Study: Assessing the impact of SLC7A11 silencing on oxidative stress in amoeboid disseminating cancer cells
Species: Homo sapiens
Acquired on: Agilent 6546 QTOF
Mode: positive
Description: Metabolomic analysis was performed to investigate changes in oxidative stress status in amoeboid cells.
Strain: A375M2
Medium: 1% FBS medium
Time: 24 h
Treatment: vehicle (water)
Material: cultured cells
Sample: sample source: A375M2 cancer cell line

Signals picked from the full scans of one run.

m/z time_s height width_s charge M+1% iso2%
497.277 12 4.5e4 7 1 32 -
198.939 17 5.5e4 7 1 18 -
339.372 18 4.0e4 8 1 26 -
126.127 21 1.5e5 11 1 11 -
160.180 21 1.0e5 12 1 12 -
143.154 22 5.2e4 11 1 13 -
246.934 36 1.0e5 27 1 3 -
218.939 37 8.9e4 137 - - -
414.839 37 5.1e4 27 1 6 5
200.928 37 5.0e4 135 - - -
398.873 40 7.0e4 61 1 6 -
376.892 45 2.0e5 44 1 4 -
552.855 49 1.1e5 30 - - -
574.835 50 3.9e4 46 - - -
176.970 51 2.0e5 49 - - -
158.960 58 2.2e5 58 - - -
566.844 61 4.1e4 47 - - -
198.952 63 7.3e4 73 - - -
374.904 63 4.0e4 66 - - -
390.881 68 9.8e4 97 1 5 -
121.050 76 4.5e4 117 - - -
196.907 104 1.2e5 135 - - -
118.920 107 8.2e4 138 - - -
236.899 154 4.0e4 75 - - -
214.917 157 1.5e5 141 - - -
146.165 164 6.5e4 15 1 9 -
198.940 166 1.1e5 14 1 20 -
180.929 166 7.7e4 14 1 16 15
239.966 166 5.4e4 14 1 16 15
286.914 169 4.0e4 13 1 20 27
110.008 170 1.1e5 12 - - -
110.959 171 6.2e4 12 - - -
266.914 172 8.0e4 12 - - -
182.962 173 1.6e5 10 - - -
108.962 173 5.4e4 10 - - -
184.959 173 5.0e4 10 1 16 -
183.963 173 4.6e4 10 - - -
129.138 177 3.4e5 5 1 8 -
112.112 177 2.5e5 5 1 9 -
203.222 177 1.2e5 5 1 9 -
600.282 179 4.1e4 6 1 23 -
226.951 180 1.2e5 6 1 5 2
286.880 180 4.8e4 4 - - -
430.912 180 4.2e4 4 - - -
186.911 182 7.9e4 5 - - -
164.929 183 7.7e4 5 - - -
184.073 193 4.6e5 7 1 7 -
164.929 193 4.6e4 18 - - -
124.999 194 2.0e5 9 1 3 1
515.211 194 1.0e5 4 - - -
191.040 194 5.2e4 6 1 8 -
258.109 195 1.6e6 7 1 9 2
104.107 195 5.8e5 8 1 6 -
537.193 195 1.1e5 4 1 18 5
166.062 195 8.0e4 8 1 8 2
280.091 196 3.6e5 6 1 11 2
221.018 196 1.6e5 7 1 6 2
203.052 198 1.1e5 8 1 11 2
214.005 199 9.4e4 6 1 7 9
192.024 199 7.5e4 5 1 6 -
118.086 202 2.1e5 4 1 8 -
162.112 205 8.3e5 7 1 8 1
103.038 205 1.4e5 7 1 5 2
102.091 205 1.2e5 7 1 6 -
137.070 206 8.9e5 8 1 8 1
354.076 209 6.1e4 6 1 14 3
332.094 210 1.2e5 6 1 14 3
314.084 210 4.1e4 6 1 14 -
258.109 211 2.7e5 6 1 11 2
184.073 211 1.1e5 7 1 7 10
652.050 211 6.0e4 7 1 20 7
124.999 211 5.7e4 7 1 3 -
630.069 211 5.6e4 5 1 22 6
426.990 211 4.7e4 6 1 14 5
114.066 212 6.3e4 11 1 7 -
122.071 214 2.3e5 5 1 7 -
144.047 215 7.8e4 6 1 8 6
132.076 216 7.7e5 6 1 5 1
551.965 217 1.1e5 7 1 14 4
545.949 217 4.4e4 10 1 14 -
573.946 217 3.9e4 5 1 11 -
529.983 218 2.3e5 7 1 15 5
508.002 219 2.3e5 7 1 15 4
136.061 220 1.5e5 7 1 7 -
428.035 220 1.1e5 6 1 14 -
112.050 220 6.7e4 5 1 5 -
348.069 220 6.1e4 5 1 12 -
450.017 220 4.0e4 6 1 13 -
664.115 221 2.7e5 5 1 27 6
272.160 221 9.6e4 5 1 17 -
123.055 221 7.3e4 6 1 8 -
686.096 221 6.6e4 6 1 24 7
209.128 221 5.3e4 5 1 12 -
396.260 222 1.2e6 5 1 24 3
271.212 222 4.5e5 7 1 15 2
197.128 222 2.4e5 6 1 12 1
328.270 222 1.1e5 7 1 20 3
112.112 222 5.2e4 6 1 7 -
200.139 222 4.3e4 5 1 9 -
183.112 222 3.9e4 7 1 10 -
254.185 223 1.7e5 6 1 17 2
453.317 223 1.7e5 5 1 26 4
484.275 223 4.4e4 7 1 32 6
340.270 223 4.1e4 5 1 19 -
204.122 231 2.2e5 6 1 12 2
236.899 246 3.9e4 216 - - -
118.086 282 4.4e4 5 1 6 -
218.939 285 7.5e4 110 - - -
198.037 287 6.3e4 6 1 8 -
272.160 297 1.7e5 35 - - -
209.128 298 1.1e5 33 1 13 2
330.928 302 3.9e4 13 1 8 -
133.031 305 5.3e4 13 1 7 8
158.960 323 7.5e4 204 - - -
390.881 323 4.7e4 189 - - -
273.051 333 8.9e4 29 1 13 7
289.016 333 7.4e4 27 - - -
251.069 334 8.0e4 28 - - -
295.033 334 4.5e4 28 - - -
196.907 338 9.4e4 204 - - -
198.952 350 5.6e4 174 - - -
123.055 352 7.4e4 27 - - -
201.086 359 1.0e5 17 1 12 3
155.081 360 8.7e5 18 1 8 1
126.055 360 3.1e5 19 1 8 1
113.071 360 9.8e4 19 1 6 -
223.068 362 1.2e5 21 1 10 -
204.122 373 4.5e4 12 1 14 -
289.016 379 6.0e4 18 1 12 4
130.049 389 6.4e4 14 1 7 -
272.160 392 1.6e5 17 1 16 3
209.128 392 8.7e4 17 1 13 -
214.917 417 1.4e5 205 - - -
118.920 418 6.2e4 215 - - -
246.934 424 4.9e4 154 - - -
176.971 435 6.9e4 161 1 3 -
300.166 443 2.5e6 5 1 16 2
396.259 443 1.2e6 5 1 22 4
185.091 443 9.9e5 5 1 10 1
182.081 443 4.8e5 4 1 11 -
152.070 443 4.7e5 5 1 9 -
165.054 443 4.5e5 5 1 12 -
231.097 443 2.5e5 4 1 14 -
344.058 443 1.8e5 5 1 16 -
134.060 443 1.7e5 5 1 11 -
170.080 443 1.5e5 5 1 12 -
155.081 443 1.3e5 5 - - -
664.114 443 1.2e5 4 1 35 -
322.076 443 1.1e5 5 - - -
202.179 443 1.0e5 5 1 15 -
271.212 443 8.6e4 6 - - -
253.079 443 7.7e4 28 - - -
503.149 443 7.5e4 3 - - -
268.103 443 7.0e4 5 1 22 -
105.044 443 6.2e4 5 - - -
157.096 443 5.7e4 5 1 8 -
171.112 443 5.4e4 6 1 14 -
213.086 443 5.3e4 5 1 13 -
130.097 443 4.0e4 4 - - -
137.059 443 4.0e4 5 - - -
136.075 444 1.3e6 5 1 11 -
465.317 444 1.2e6 6 1 27 4
123.044 444 7.7e5 5 1 8 -
169.097 444 5.7e5 5 1 10 1
283.212 444 4.8e5 5 1 18 2
524.191 444 3.9e5 5 1 27 7
119.049 444 3.4e5 5 1 10 -
348.121 444 2.9e5 5 1 16 6
195.112 444 2.8e5 5 1 12 -
136.061 444 2.2e5 5 1 7 6
147.043 444 1.6e5 5 1 11 -
254.185 444 1.4e5 6 - - -
121.064 444 8.5e4 5 1 8 -
124.075 444 8.0e4 5 - - -
252.170 444 6.4e4 6 1 18 -
107.049 444 6.4e4 5 - - -
128.070 444 6.2e4 9 - - -
241.117 444 6.2e4 5 - - -
214.154 444 5.6e4 5 1 12 -
215.102 444 4.8e4 5 - - -
118.065 444 4.8e4 4 - - -
183.112 444 4.3e4 5 1 11 -
103.054 444 4.2e4 4 - - -
241.154 444 4.1e4 8 1 17 -
250.092 444 3.9e4 5 - - -
453.317 445 9.1e5 6 1 25 4
197.128 445 2.8e5 7 1 12 -
339.202 446 3.8e5 6 1 19 3
254.112 446 4.8e4 6 - - -
209.091 447 2.8e6 7 1 13 1
255.097 447 2.1e6 6 1 15 2
272.123 447 1.9e6 6 1 13 2
130.049 447 8.8e5 6 1 6 1
226.118 447 8.5e5 7 1 12 1
126.054 447 7.7e5 6 1 8 1
181.097 447 4.9e5 6 1 11 -
156.065 447 4.2e5 6 1 8 -
110.060 447 1.4e5 7 1 8 -
565.220 447 1.3e5 6 1 29 6
227.102 447 1.3e5 7 1 13 -
